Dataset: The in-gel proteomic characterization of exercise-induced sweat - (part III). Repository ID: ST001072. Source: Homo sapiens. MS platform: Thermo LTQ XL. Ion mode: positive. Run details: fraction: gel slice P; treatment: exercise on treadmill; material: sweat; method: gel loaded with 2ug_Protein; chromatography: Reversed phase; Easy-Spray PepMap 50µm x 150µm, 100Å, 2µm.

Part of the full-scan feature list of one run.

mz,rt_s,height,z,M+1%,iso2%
910.384,3727,3.7e3,-,-,-
1071.956,3727,3.6e3,-,-,-
682.706,3727,3.6e3,-,-,-
1004.170,3727,2.8e3,-,-,-
1057.702,3727,2.6e3,-,-,-
1208.375,3727,2.5e3,-,-,-
1025.431,3727,2.4e3,-,-,-
1169.350,3727,1.9e3,-,-,-
1023.556,3736,1.5e4,-,-,-
1023.681,3736,1.0e4,-,-,-
1057.329,3736,6.6e3,-,-,-
1169.492,3736,5.0e3,-,-,-
1170.062,3736,4.5e3,-,-,-
1071.332,3736,3.7e3,2,157,-
939.849,3736,2.5e3,-,-,-
727.160,3744,6.9e2,-,-,-
477.000,3763,1.1e3,-,-,-
371.118,3767,9.3e2,-,-,-
353.377,3767,9.2e2,-,-,-
758.221,3767,9.2e2,-,-,-
685.202,3776,9.2e2,-,-,-
353.241,3777,1.1e3,-,-,-
637.093,3777,1.0e3,-,-,-
375.076,3777,1.0e3,-,-,-
832.240,3777,8.7e2,-,-,-
384.915,3780,6.1e2,-,-,-
681.227,3785,1.1e3,-,-,-
433.081,3789,7.1e2,-,-,-
441.297,3796,6.1e2,-,-,-
476.002,3799,1.2e3,-,-,-
433.888,3802,1.0e3,-,-,-
399.005,3806,1.0e3,-,-,-
381.408,3806,8.0e2,-,-,-
832.242,3807,9.9e2,-,-,-
376.843,3810,6.8e2,-,-,-
374.096,3811,8.9e2,-,-,-
